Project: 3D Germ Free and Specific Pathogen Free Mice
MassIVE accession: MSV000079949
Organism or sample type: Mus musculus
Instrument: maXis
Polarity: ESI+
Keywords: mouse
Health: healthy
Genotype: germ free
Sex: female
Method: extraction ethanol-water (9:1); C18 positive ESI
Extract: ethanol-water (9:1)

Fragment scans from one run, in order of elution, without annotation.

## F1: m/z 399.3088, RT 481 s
peaks = {77.0703: 132, 97.0063: 137, 106.0833: 195, 111.0179: 160, 121.0334: 117, 121.1077: 117, 125.0304: 117, 129.0231: 222, 133.1024: 117, 139.0049: 190, 161.1313: 132, 169.1205: 117, 188.0837: 107, 199.1012: 175, 201.1624: 147, 213.1197: 137, 227.1355: 202, 238.2171: 155, 243.1078: 120, 291.2167: 107, 297.3067: 150, 327.2657: 105, 340.2075: 112, 353.2508: 125, 363.3270: 132, 371.7949: 122, 397.4116: 160, 399.3083: 999}

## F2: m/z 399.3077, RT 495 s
peaks = {83.0933: 86, 95.0546: 93, 126.1039: 101, 131.0077: 89, 149.0752: 104, 149.1456: 70, 184.8914: 87, 184.9806: 89, 186.9839: 89, 190.8964: 104, 211.0613: 175, 212.0212: 90, 214.0899: 70, 230.9529: 74, 247.2410: 80, 261.9886: 107, 264.2650: 69, 270.2012: 72, 273.2623: 70, 280.1065: 75, 283.2592: 80, 297.1934: 63, 299.2359: 80, 311.2892: 75, 335.3301: 64, 337.3023: 74, 358.1619: 127, 399.3071: 999}

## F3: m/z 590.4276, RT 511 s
peaks = {108.0906: 380, 115.0862: 249, 140.0707: 305, 175.1416: 235, 222.8892: 249, 227.1501: 258, 263.1962: 286, 306.1140: 244, 307.2175: 281, 310.1967: 291, 321.2317: 380, 334.2205: 258, 343.1464: 272, 353.2670: 347, 367.2640: 249, 377.2222: 249, 391.2098: 244, 397.2683: 235, 403.2216: 244, 418.2666: 230, 419.2811: 300, 459.3265: 277, 542.5785: 235, 545.3092: 253, 577.4795: 253, 588.3514: 230, 588.4464: 380, 590.4312: 999}

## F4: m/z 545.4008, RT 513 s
peaks = {118.1013: 72, 164.9305: 58, 176.0716: 52, 199.0446: 56, 208.9757: 36, 246.9566: 25, 263.1932: 46, 267.1227: 36, 283.2592: 54, 335.1408: 39, 343.1872: 67, 347.2351: 77, 357.8346: 44, 361.2646: 47, 375.2946: 31, 387.1670: 44, 393.2455: 33, 396.1996: 48, 446.1141: 34, 463.5671: 42, 483.2846: 47, 496.1470: 26, 503.7028: 35, 509.1469: 54, 542.3567: 41, 542.4724: 26, 543.3710: 28, 545.4001: 999}

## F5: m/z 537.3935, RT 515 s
peaks = {85.1091: 83, 96.9337: 83, 99.1259: 74, 133.0895: 55, 149.1017: 108, 158.0000: 70, 164.1145: 60, 185.0804: 57, 189.0715: 82, 221.1315: 71, 255.0878: 88, 262.1781: 67, 286.2274: 56, 290.0639: 60, 299.1289: 65, 299.3098: 58, 319.1494: 62, 319.1849: 79, 325.2364: 55, 327.2111: 61, 351.1573: 62, 357.2365: 74, 379.2285: 56, 392.2497: 79, 487.3699: 87, 522.2598: 72, 535.8207: 56, 537.3924: 999}

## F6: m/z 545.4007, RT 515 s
peaks = {105.0782: 60, 161.8080: 77, 173.0800: 77, 176.0661: 59, 183.0766: 52, 185.0074: 64, 193.0831: 64, 194.1812: 64, 209.0502: 64, 230.0864: 112, 242.2867: 60, 260.3146: 76, 273.1765: 57, 283.2689: 57, 322.1643: 60, 341.1681: 59, 359.2193: 64, 367.4033: 71, 371.1650: 60, 376.2113: 55, 396.9156: 53, 436.2143: 53, 488.9862: 53, 508.2094: 57, 528.3010: 58, 542.3052: 59, 543.3936: 54, 545.3995: 999}

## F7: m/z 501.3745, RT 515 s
peaks = {87.0546: 45, 123.1217: 43, 125.0391: 79, 130.0515: 68, 151.0815: 57, 177.0698: 67, 179.0459: 49, 181.1693: 43, 193.0112: 62, 195.0658: 45, 195.1046: 78, 211.1015: 57, 241.0692: 47, 251.1473: 70, 275.1480: 71, 284.2693: 57, 305.2763: 59, 349.3084: 48, 353.1680: 47, 384.1529: 46, 384.1997: 56, 385.2563: 53, 396.9315: 50, 404.9757: 45, 421.2329: 45, 459.3988: 63, 499.3929: 59, 501.3741: 999}

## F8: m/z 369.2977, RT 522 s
peaks = {95.0928: 109, 99.0765: 79, 109.1056: 100, 116.9807: 91, 125.1036: 90, 136.1163: 93, 137.9732: 77, 147.1183: 79, 166.0608: 125, 166.8327: 107, 175.1523: 95, 183.1838: 107, 185.1806: 100, 186.1882: 98, 189.0962: 97, 197.1118: 98, 200.1120: 66, 216.1485: 97, 222.1391: 81, 254.2411: 77, 323.1036: 84, 324.3259: 398, 324.3697: 111, 324.9500: 98, 325.3302: 134, 329.2389: 73, 367.3769: 72, 369.2962: 999}

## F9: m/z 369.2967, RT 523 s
peaks = {81.0763: 75, 95.0912: 96, 97.1039: 72, 98.1034: 91, 107.0885: 160, 109.1095: 96, 122.1157: 75, 123.1260: 91, 124.0917: 93, 139.0912: 104, 141.1335: 77, 161.1362: 86, 175.0047: 131, 184.1889: 80, 190.0976: 83, 216.1360: 86, 256.8781: 69, 305.1476: 104, 317.9322: 72, 324.3218: 786, 324.9852: 120, 325.1859: 75, 325.3332: 80, 326.3304: 72, 331.3517: 93, 353.2199: 75, 367.2696: 72, 369.2942: 999}

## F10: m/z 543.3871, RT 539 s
peaks = {91.0627: 198, 137.1362: 142, 139.0750: 110, 157.0845: 115, 192.1424: 113, 211.1276: 124, 219.1774: 138, 225.0728: 106, 242.8813: 126, 257.1047: 147, 286.2007: 108, 313.2888: 103, 317.2419: 113, 325.2402: 117, 341.1958: 124, 360.2375: 106, 381.1784: 113, 384.2778: 119, 414.9170: 124, 421.1271: 106, 459.1350: 156, 459.3735: 131, 466.2500: 108, 497.1435: 124, 503.2387: 106, 541.3774: 122, 541.5420: 129, 543.3835: 999}

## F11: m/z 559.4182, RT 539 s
peaks = {143.0909: 113, 171.1010: 110, 177.0921: 77, 184.0759: 102, 185.0291: 104, 185.0832: 99, 223.0733: 106, 224.0570: 75, 244.1686: 88, 246.1481: 108, 281.2286: 68, 296.1387: 117, 302.1103: 82, 306.2881: 86, 335.2058: 86, 336.2150: 113, 355.0722: 71, 357.0733: 82, 357.1391: 75, 358.0676: 95, 363.2507: 90, 375.0826: 97, 399.2599: 88, 443.3095: 68, 475.2987: 119, 526.6805: 95, 545.4208: 75, 559.4161: 999}

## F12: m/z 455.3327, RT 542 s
peaks = {85.0376: 115, 107.0742: 158, 124.1229: 124, 132.9326: 77, 140.1460: 122, 140.9968: 66, 165.1399: 104, 181.0598: 138, 184.9886: 154, 199.0870: 95, 199.1431: 120, 227.2101: 120, 235.0124: 84, 283.0952: 165, 284.1464: 88, 303.2239: 111, 307.1201: 111, 313.1587: 102, 316.1700: 145, 326.8375: 86, 399.3672: 79, 401.3519: 63, 405.1961: 154, 408.2228: 124, 420.3851: 124, 422.2456: 90, 453.2674: 88, 455.3340: 999}

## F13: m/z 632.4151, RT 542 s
peaks = {222.1154: 145, 237.1197: 153, 244.1283: 162, 244.2960: 123, 279.1624: 147, 281.1587: 166, 294.2228: 125, 307.1166: 140, 310.7923: 120, 316.1842: 134, 336.2625: 140, 348.1473: 298, 351.0999: 134, 382.0483: 145, 408.1625: 145, 421.3679: 151, 460.2659: 421, 501.1940: 125, 520.2966: 142, 523.2829: 127, 569.4634: 147, 572.3922: 430, 572.4844: 138, 575.3512: 127, 577.3508: 123, 628.9113: 213, 629.4127: 173, 632.4142: 999}

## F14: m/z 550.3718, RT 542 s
peaks = {135.0817: 211, 140.0731: 234, 175.1338: 222, 176.1454: 215, 216.1364: 215, 217.1399: 219, 276.1606: 215, 286.8400: 215, 307.1549: 237, 314.8318: 237, 322.1630: 411, 336.0657: 211, 337.1836: 222, 358.1504: 219, 360.2224: 272, 378.2253: 569, 380.2931: 219, 392.2386: 222, 417.1796: 222, 431.3831: 249, 434.2949: 279, 435.2467: 222, 436.3434: 219, 483.9665: 219, 489.3154: 328, 547.3867: 497, 548.3724: 720, 550.3721: 999}

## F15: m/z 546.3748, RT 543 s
peaks = {118.1034: 81, 149.0678: 82, 161.0596: 83, 179.0779: 74, 179.1125: 76, 184.8939: 105, 226.1184: 90, 233.1572: 67, 233.1845: 77, 243.0486: 67, 247.2158: 71, 264.1291: 64, 265.2546: 68, 276.1557: 89, 279.1523: 70, 304.1586: 101, 361.2647: 65, 420.9068: 68, 430.2896: 76, 434.2485: 279, 435.2513: 172, 485.2902: 71, 489.3228: 184, 490.3523: 69, 543.2898: 193, 543.3815: 116, 544.3762: 117, 546.3743: 999}

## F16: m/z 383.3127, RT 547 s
peaks = {85.1127: 140, 97.0765: 108, 107.0967: 102, 109.1096: 124, 111.1223: 82, 123.1238: 210, 135.1231: 74, 137.0989: 114, 142.1674: 90, 147.1290: 110, 151.0790: 118, 157.1292: 94, 163.0061: 120, 165.1295: 136, 201.9606: 70, 206.1659: 84, 213.0176: 92, 226.2192: 82, 237.1440: 128, 303.3028: 112, 307.3114: 82, 308.1238: 136, 324.3207: 160, 356.1364: 76, 366.3789: 106, 372.2350: 96, 381.7487: 82, 383.3111: 999}

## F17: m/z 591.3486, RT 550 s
peaks = {120.0944: 105, 182.9041: 100, 189.1285: 122, 197.1140: 105, 235.1371: 566, 238.0812: 167, 245.1217: 103, 263.1292: 322, 264.1306: 107, 280.1156: 122, 281.1375: 177, 286.1340: 190, 290.8459: 115, 306.2881: 113, 309.1710: 107, 311.1677: 128, 312.2439: 134, 350.1692: 179, 351.1715: 124, 405.1989: 134, 419.1977: 169, 421.3463: 117, 504.3197: 132, 531.3279: 102, 532.3354: 102, 589.3126: 169, 589.4362: 135, 591.3463: 999}

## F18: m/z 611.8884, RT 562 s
peaks = {87.0526: 999, 115.0966: 464, 133.0931: 482, 167.0716: 464, 171.1037: 624, 187.1307: 473, 200.1234: 580, 225.2669: 607, 233.1513: 455, 267.1294: 517, 283.1523: 473, 285.1829: 509, 309.1420: 491, 319.2244: 607, 322.1291: 616, 324.1337: 500, 365.1440: 500, 381.2990: 865, 406.7384: 455, 423.2964: 455, 424.3030: 517, 445.3421: 473, 469.9836: 473, 546.2433: 473, 554.4045: 509, 554.5303: 482, 566.4508: 526, 591.3408: 553}

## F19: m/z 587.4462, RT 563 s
peaks = {140.0753: 121, 148.1082: 144, 155.0728: 117, 157.0868: 110, 185.0857: 103, 206.0803: 105, 218.9948: 107, 238.1158: 121, 241.1215: 105, 245.1446: 149, 270.2667: 130, 308.1657: 114, 315.2760: 119, 383.1754: 128, 383.7632: 137, 385.1781: 128, 407.2790: 101, 418.2923: 155, 425.2855: 123, 427.3089: 133, 446.2520: 128, 454.8935: 151, 531.3572: 133, 532.3291: 151, 581.2207: 123, 583.8787: 119, 585.4332: 119, 587.4456: 999}

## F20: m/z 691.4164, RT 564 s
peaks = {93.0764: 104, 133.0880: 98, 157.1064: 112, 157.1288: 76, 184.0756: 83, 213.1129: 92, 233.1777: 100, 255.0872: 97, 256.8713: 79, 260.0254: 74, 260.8820: 77, 279.1165: 97, 299.1419: 88, 307.2271: 83, 387.2634: 86, 413.2532: 83, 446.1881: 91, 447.1789: 76, 489.3323: 83, 523.3539: 80, 531.0126: 98, 564.3783: 76, 621.4489: 92, 679.4478: 82, 688.5077: 79, 689.4417: 130, 689.8556: 76, 691.4141: 999}

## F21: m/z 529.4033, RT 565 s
peaks = {52.9810: 75, 89.0106: 99, 100.0838: 89, 107.9725: 93, 116.0727: 93, 133.0674: 86, 135.0928: 75, 139.0934: 81, 147.0816: 91, 149.0658: 106, 177.0906: 126, 184.8890: 155, 185.0837: 238, 189.0163: 77, 193.0669: 71, 211.0665: 134, 245.1410: 73, 250.1963: 99, 257.1040: 75, 267.1348: 78, 278.2057: 70, 284.8160: 77, 290.2732: 73, 323.1816: 75, 507.3481: 93, 508.3291: 80, 527.3954: 75, 529.4067: 999}

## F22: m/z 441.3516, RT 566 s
peaks = {79.0630: 129, 95.0930: 110, 109.1260: 82, 131.0869: 78, 132.1084: 127, 147.0575: 76, 164.9351: 76, 167.0402: 130, 198.0752: 91, 204.1526: 69, 222.1177: 88, 225.2243: 114, 249.1127: 119, 260.2371: 108, 271.0609: 76, 285.2255: 80, 315.1237: 75, 315.2155: 86, 317.2091: 91, 327.1564: 84, 331.3260: 76, 364.7553: 82, 381.1307: 108, 388.6574: 116, 425.4037: 71, 439.1826: 82, 439.5077: 71, 441.3536: 999}

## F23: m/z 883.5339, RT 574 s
peaks = {107.0557: 90, 206.8803: 107, 207.9998: 90, 233.1785: 78, 245.1076: 66, 248.1199: 72, 268.2708: 119, 276.0921: 77, 329.1379: 74, 331.2691: 66, 345.2376: 84, 381.3648: 100, 394.2354: 77, 414.2371: 82, 475.1688: 69, 550.3157: 82, 551.3482: 88, 557.0043: 71, 582.2474: 75, 619.4554: 79, 620.2968: 99, 646.6117: 102, 686.4474: 77, 714.3495: 71, 719.4805: 69, 866.4932: 99, 881.2721: 74, 883.5347: 999}

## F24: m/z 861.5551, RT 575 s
peaks = {163.1193: 137, 184.0802: 137, 198.8627: 115, 242.2652: 122, 259.1704: 143, 263.7513: 137, 273.1734: 113, 404.7361: 122, 415.1779: 999, 416.1792: 201, 428.2016: 124, 471.2381: 293, 472.2375: 169, 527.2999: 312, 528.3030: 334, 529.2979: 169, 563.2219: 302, 564.2298: 148, 581.2390: 383, 582.2476: 244, 583.2455: 160, 619.2797: 122, 619.2978: 148, 638.2914: 120, 673.5999: 145, 675.3505: 167, 694.3726: 141, 731.4214: 130}

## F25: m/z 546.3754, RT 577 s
peaks = {81.0781: 115, 109.0708: 126, 157.1291: 119, 165.0600: 204, 183.0696: 352, 184.0847: 123, 201.0809: 121, 202.0805: 110, 212.0554: 110, 237.1102: 115, 242.2803: 106, 251.1566: 103, 255.0844: 110, 297.2065: 110, 305.1788: 124, 308.1516: 137, 343.2344: 110, 376.1890: 225, 377.1946: 112, 378.1852: 112, 432.2363: 142, 434.2510: 204, 435.2505: 180, 490.3087: 142, 532.2142: 105, 543.4013: 170, 544.3564: 202, 546.3740: 999}

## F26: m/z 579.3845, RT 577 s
peaks = {147.0433: 131, 189.0850: 106, 192.0953: 122, 241.8968: 127, 244.8490: 143, 250.9928: 106, 263.1992: 102, 273.1696: 163, 280.9149: 134, 281.0782: 138, 297.1311: 134, 298.0707: 129, 352.2231: 104, 352.2754: 116, 357.3151: 125, 362.1977: 113, 367.2238: 120, 377.3029: 106, 383.0858: 102, 391.2054: 120, 413.3711: 102, 429.1681: 152, 466.2450: 100, 467.2661: 118, 494.3544: 113, 509.2356: 116, 577.3695: 619, 579.3831: 999}

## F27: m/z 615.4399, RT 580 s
peaks = {87.0582: 126, 96.0978: 117, 107.9769: 132, 111.0511: 105, 123.1612: 115, 131.0734: 107, 173.0119: 107, 207.2318: 120, 229.0953: 105, 230.0862: 111, 243.1505: 128, 266.1420: 143, 284.8132: 109, 308.1411: 113, 313.3060: 113, 333.2904: 141, 387.3227: 120, 392.2756: 120, 420.8899: 115, 447.3148: 139, 453.7535: 117, 483.3480: 126, 556.1545: 132, 558.1628: 128, 588.8701: 132, 611.3818: 115, 613.3740: 120, 615.4420: 999}

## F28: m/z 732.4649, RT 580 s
peaks = {145.0950: 127, 156.0818: 125, 184.0770: 375, 197.1310: 143, 203.1232: 113, 218.9212: 129, 262.1747: 113, 279.1187: 123, 288.1603: 174, 293.2820: 127, 308.3052: 129, 339.2970: 113, 367.3344: 117, 406.2965: 147, 418.2433: 123, 500.3089: 139, 565.4422: 133, 612.4128: 123, 620.3353: 180, 672.4670: 232, 673.4507: 244, 687.4405: 151, 728.5165: 131, 729.4804: 186, 730.0056: 117, 730.4541: 145, 730.8007: 137, 732.4663: 999}

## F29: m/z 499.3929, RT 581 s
peaks = {109.1054: 108, 109.1220: 102, 121.0221: 135, 123.0488: 126, 125.1412: 112, 143.0907: 106, 175.0967: 108, 190.9977: 106, 203.0892: 112, 205.1254: 96, 223.1026: 100, 231.0491: 100, 239.0332: 114, 247.1217: 137, 303.0677: 112, 323.1209: 90, 329.0436: 118, 334.0421: 133, 348.3057: 116, 362.6670: 88, 377.1562: 94, 381.1429: 104, 399.2275: 94, 399.3665: 98, 435.3301: 126, 474.3927: 120, 497.3754: 163, 499.3919: 999}

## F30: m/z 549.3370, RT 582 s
peaks = {80.9563: 208, 118.0923: 184, 137.0638: 215, 165.0601: 334, 165.0960: 202, 172.0952: 184, 181.0513: 202, 183.0690: 515, 185.0854: 211, 205.0511: 205, 222.1146: 500, 226.0813: 193, 248.1272: 291, 263.1634: 193, 293.1724: 576, 294.2288: 224, 295.1834: 291, 311.2911: 233, 327.1385: 190, 376.1829: 239, 377.1900: 239, 437.2176: 383, 489.3160: 839, 491.3156: 239, 503.1559: 187, 546.3774: 319, 547.3848: 279, 549.3333: 999}

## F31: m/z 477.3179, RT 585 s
peaks = {140.9096: 63, 153.0581: 292, 172.0697: 72, 179.1792: 64, 183.1279: 63, 207.1779: 60, 208.1346: 64, 223.0942: 58, 223.1655: 63, 235.0583: 58, 243.2002: 115, 253.0745: 65, 281.8492: 59, 306.1783: 82, 307.2004: 86, 309.1651: 66, 335.2210: 56, 365.1932: 273, 366.1879: 197, 377.2651: 82, 395.4167: 57, 432.3169: 80, 435.2730: 59, 457.4034: 65, 463.2849: 58, 471.9435: 74, 474.3029: 65, 477.3197: 999}

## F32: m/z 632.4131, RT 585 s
peaks = {186.2154: 129, 194.1291: 151, 205.1221: 182, 215.1703: 113, 220.1332: 143, 221.1567: 110, 237.1505: 129, 239.1260: 110, 240.0921: 108, 248.1288: 370, 266.1401: 804, 280.1689: 118, 284.1486: 539, 293.1753: 477, 294.1772: 163, 308.1509: 146, 319.1880: 262, 326.1633: 140, 335.2184: 168, 439.3010: 110, 460.2672: 216, 477.3161: 202, 478.3135: 141, 491.3351: 118, 523.3332: 132, 573.3968: 122, 630.3829: 132, 632.4114: 999}

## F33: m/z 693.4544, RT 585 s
peaks = {89.0559: 105, 117.0904: 110, 125.0970: 105, 177.1283: 95, 184.0814: 138, 189.0581: 100, 190.9047: 109, 211.1005: 124, 227.1315: 110, 242.2840: 109, 255.1231: 119, 261.1527: 104, 267.1131: 95, 284.8104: 95, 325.1257: 141, 331.2273: 114, 379.2097: 100, 437.2117: 186, 443.1717: 117, 484.3823: 102, 505.3502: 167, 506.3462: 205, 570.4081: 152, 621.4634: 114, 690.4416: 145, 691.4575: 264, 691.5035: 131, 693.4513: 999}

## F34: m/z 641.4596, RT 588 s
peaks = {46.0114: 115, 102.1004: 130, 110.0292: 142, 190.1641: 117, 216.1454: 227, 234.1494: 364, 253.1449: 285, 260.1701: 117, 262.1448: 532, 278.1382: 206, 280.1552: 999, 281.1621: 112, 298.1637: 485, 299.1655: 143, 335.1996: 157, 391.1857: 114, 393.1225: 114, 463.2709: 115, 472.3398: 200, 477.3188: 983, 478.3277: 243, 519.2156: 112, 560.3890: 121, 579.4123: 143, 581.4291: 150, 582.4431: 122, 584.3795: 371, 586.4039: 198}

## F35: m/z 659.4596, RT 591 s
peaks = {87.0515: 185, 189.1289: 74, 219.9167: 74, 252.1281: 153, 271.1074: 73, 333.1439: 104, 334.1240: 102, 335.2716: 81, 353.2050: 147, 353.2298: 71, 375.2096: 78, 404.2561: 69, 417.2753: 75, 418.2502: 71, 435.2176: 73, 465.3280: 92, 495.2648: 342, 512.4396: 71, 547.3392: 268, 551.3270: 262, 552.3361: 105, 577.4481: 69, 578.4565: 87, 599.4392: 266, 600.4471: 145, 607.3922: 253, 617.5864: 69, 659.4590: 999}

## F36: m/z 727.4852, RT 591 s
peaks = {108.0926: 36, 173.1612: 29, 181.8040: 35, 184.0764: 72, 237.1411: 31, 257.2067: 30, 264.1549: 32, 301.1402: 29, 319.2169: 37, 361.2119: 33, 362.2889: 31, 367.1723: 32, 388.2433: 43, 389.2386: 31, 415.2664: 28, 434.0583: 42, 552.3346: 44, 560.3884: 66, 561.3969: 32, 563.3434: 39, 597.5031: 36, 608.3897: 37, 685.4333: 999, 686.4398: 566, 687.4380: 200, 688.4451: 38, 704.4696: 38, 727.4860: 109}

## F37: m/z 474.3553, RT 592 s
peaks = {84.0545: 30, 107.0558: 23, 125.0655: 23, 149.0275: 29, 153.0574: 74, 155.0385: 24, 155.0752: 55, 156.0747: 31, 171.0689: 46, 183.0661: 23, 193.0612: 25, 208.1404: 24, 226.1090: 24, 227.1893: 31, 232.0982: 41, 250.1040: 77, 289.0901: 31, 290.9079: 25, 305.1714: 27, 362.2306: 235, 362.2931: 29, 363.2307: 154, 365.1943: 50, 471.2843: 27, 471.3311: 40, 472.3282: 104, 472.3956: 33, 474.3537: 999}

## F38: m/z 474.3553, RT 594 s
peaks = {97.0375: 33, 110.0294: 37, 124.0965: 36, 149.0265: 122, 150.0402: 33, 151.0817: 33, 153.0672: 36, 167.0356: 38, 204.1078: 40, 219.1040: 39, 225.0550: 36, 233.1024: 36, 250.1133: 44, 251.0468: 38, 270.1298: 34, 305.1283: 35, 320.9883: 41, 360.2162: 35, 362.2325: 203, 362.2778: 38, 363.2332: 132, 365.1894: 54, 383.2538: 33, 429.2801: 33, 471.3339: 44, 471.3720: 87, 472.3342: 37, 474.3540: 999}

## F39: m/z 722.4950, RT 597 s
peaks = {137.1153: 37, 211.1507: 30, 301.1487: 28, 316.1959: 28, 332.3517: 31, 333.2800: 37, 350.0409: 28, 355.2707: 29, 386.4162: 28, 391.2846: 43, 413.2650: 91, 414.2699: 45, 414.3422: 34, 484.3731: 29, 495.2624: 68, 499.3044: 32, 551.3271: 106, 552.3309: 48, 553.3397: 35, 607.3866: 217, 608.3948: 57, 663.4481: 258, 664.4534: 79, 665.4526: 30, 685.4339: 999, 686.4368: 121, 687.2391: 32, 719.4536: 28}

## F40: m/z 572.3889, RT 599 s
peaks = {122.0712: 68, 137.0656: 66, 150.0953: 60, 166.0982: 72, 177.0901: 82, 202.1297: 102, 216.1030: 88, 235.2030: 88, 248.1258: 154, 249.1277: 66, 251.1208: 94, 266.1382: 343, 306.7491: 63, 325.9772: 74, 338.3341: 72, 348.1358: 119, 350.1420: 66, 360.2278: 80, 400.2423: 135, 403.1476: 70, 457.2899: 64, 460.2570: 256, 461.2727: 159, 462.2747: 97, 512.3616: 187, 514.3719: 61, 569.4273: 84, 572.3890: 999}

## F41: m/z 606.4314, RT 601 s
peaks = {99.0861: 147, 177.0879: 233, 189.1667: 124, 190.1278: 286, 191.1319: 135, 207.1520: 164, 215.1840: 124, 217.1226: 221, 235.1353: 412, 237.0730: 139, 245.1068: 128, 258.1504: 276, 259.1506: 217, 267.1250: 128, 276.1622: 999, 277.1804: 126, 316.1760: 130, 322.1656: 446, 323.1756: 137, 336.1760: 528, 364.1749: 311, 384.1906: 126, 434.2871: 326, 435.2897: 219, 603.4351: 206, 603.4835: 147, 604.5286: 158, 606.4352: 551}

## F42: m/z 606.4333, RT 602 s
peaks = {107.0905: 139, 140.1482: 139, 189.1333: 326, 190.1224: 259, 199.1125: 177, 217.1265: 328, 221.1297: 139, 232.1897: 149, 235.1321: 391, 244.1372: 132, 245.1185: 200, 258.1478: 490, 259.1483: 397, 259.1842: 139, 276.1589: 999, 277.1601: 248, 318.7302: 153, 322.1621: 522, 336.1791: 418, 364.1770: 290, 365.1750: 149, 427.3029: 158, 434.2874: 764, 435.2932: 229, 494.3063: 193, 603.4061: 145, 604.4224: 242, 606.4308: 942}

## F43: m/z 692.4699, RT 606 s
peaks = {80.9602: 169, 138.9111: 119, 203.1314: 134, 228.0962: 138, 258.1737: 125, 284.1524: 244, 285.1459: 134, 287.0253: 121, 289.8679: 119, 309.2908: 121, 324.8103: 134, 330.1558: 147, 355.1061: 165, 452.3421: 143, 503.1810: 136, 515.3331: 160, 581.3654: 156, 594.5529: 160, 610.4626: 167, 611.4789: 173, 632.4470: 367, 663.4495: 310, 688.4435: 233, 689.4472: 191, 689.5153: 641, 690.4496: 145, 690.5198: 465, 692.4636: 999}

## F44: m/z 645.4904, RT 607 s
peaks = {127.0836: 92, 129.0654: 103, 177.1127: 70, 210.2106: 71, 235.1242: 70, 236.1356: 108, 249.0795: 89, 263.1312: 165, 281.1393: 70, 304.6940: 122, 308.2365: 67, 320.2094: 100, 341.1801: 71, 343.2099: 78, 379.3148: 91, 379.8376: 73, 431.4335: 106, 451.2519: 71, 473.3602: 70, 494.5551: 132, 535.3392: 73, 546.0768: 76, 577.3854: 78, 588.3804: 68, 625.5073: 73, 641.9307: 70, 642.4243: 103, 645.4908: 999}

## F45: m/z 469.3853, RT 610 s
peaks = {95.0894: 56, 139.1149: 39, 145.1023: 45, 151.1598: 53, 155.0977: 41, 167.1151: 32, 192.8815: 57, 203.1093: 44, 231.1521: 33, 242.2868: 40, 249.1824: 34, 275.1283: 40, 281.2819: 32, 284.9543: 38, 301.2161: 41, 306.2810: 32, 325.1720: 36, 329.1774: 31, 331.1930: 36, 339.1775: 31, 350.1264: 44, 374.3361: 39, 401.7262: 36, 402.2563: 44, 411.0308: 36, 427.3093: 49, 465.2332: 35, 469.3863: 999}

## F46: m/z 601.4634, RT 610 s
peaks = {69.0495: 68, 163.0265: 50, 183.0874: 60, 194.9992: 58, 221.1210: 59, 227.1276: 52, 231.1703: 54, 237.1105: 66, 240.0919: 65, 245.0421: 67, 249.1817: 52, 249.9046: 57, 322.1715: 48, 369.8039: 56, 371.1622: 56, 372.1663: 59, 380.0963: 54, 399.2637: 52, 424.4214: 51, 435.2933: 73, 469.3584: 56, 473.2812: 64, 518.6140: 51, 522.8735: 50, 542.3934: 57, 587.1645: 56, 599.4445: 56, 601.4640: 999}

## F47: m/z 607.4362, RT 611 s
peaks = {133.1044: 128, 143.0909: 134, 176.1052: 130, 178.0924: 123, 178.1375: 153, 183.0740: 138, 190.1347: 125, 192.0673: 189, 199.1226: 117, 203.1263: 128, 221.1240: 117, 230.1551: 217, 259.1550: 121, 276.1600: 327, 280.1564: 117, 281.1536: 121, 294.1647: 142, 304.1535: 423, 322.1647: 999, 323.1714: 266, 337.8571: 123, 416.2771: 123, 434.2878: 410, 494.3345: 127, 495.3058: 159, 517.2297: 119, 573.4120: 127, 607.4335: 272}

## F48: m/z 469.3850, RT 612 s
peaks = {96.0181: 18, 107.0970: 25, 109.1056: 20, 111.0931: 27, 116.0667: 27, 137.1386: 16, 199.1992: 15, 228.0649: 17, 235.0307: 17, 251.1948: 20, 288.1781: 17, 291.7967: 13, 300.3268: 21, 320.6784: 17, 339.9358: 18, 350.9937: 19, 363.3644: 14, 365.3565: 14, 388.0396: 14, 393.2138: 13, 393.3596: 19, 395.2899: 14, 433.3836: 14, 439.2924: 15, 450.0947: 14, 452.7893: 16, 460.4180: 16, 469.3852: 999}

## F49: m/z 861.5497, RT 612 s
peaks = {205.1334: 143, 219.1748: 106, 267.1205: 121, 415.1743: 890, 416.1757: 385, 471.2351: 999, 472.2346: 599, 527.2990: 983, 528.2991: 423, 563.2258: 264, 564.2254: 156, 581.2365: 493, 582.2412: 183, 582.3107: 109, 619.2889: 294, 620.2958: 118, 637.2963: 341, 638.3017: 164, 675.3551: 192, 676.3470: 162, 693.3599: 199, 731.4171: 338, 732.4124: 189, 788.4667: 112, 800.5229: 96, 858.5370: 123, 859.5545: 107, 861.5460: 397}

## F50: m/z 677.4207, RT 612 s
peaks = {87.0528: 117, 109.1056: 121, 193.0881: 115, 221.0818: 248, 234.1204: 147, 237.0778: 166, 239.0924: 592, 257.0974: 152, 278.1437: 131, 295.1407: 141, 299.1125: 119, 444.2392: 123, 495.2643: 858, 496.2694: 172, 551.3253: 999, 551.8369: 133, 552.3289: 184, 565.2928: 285, 605.9440: 141, 607.3915: 848, 608.3920: 276, 617.3994: 239, 619.4277: 174, 663.4518: 657, 664.4534: 160, 674.4571: 168, 675.4681: 195, 677.4160: 477}

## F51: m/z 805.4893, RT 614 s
peaks = {141.0818: 93, 149.0599: 137, 163.1180: 116, 267.1223: 120, 415.1741: 781, 416.1727: 376, 417.1763: 175, 433.1812: 94, 471.2362: 999, 472.2461: 263, 476.3528: 92, 527.2975: 769, 528.3071: 182, 529.3043: 201, 563.2251: 324, 563.2771: 85, 581.2390: 189, 582.2314: 136, 583.3583: 166, 619.2821: 143, 637.2906: 109, 675.3522: 171, 676.3518: 115, 693.3641: 94, 731.4077: 131, 732.4041: 128, 787.5027: 92, 802.5511: 105}
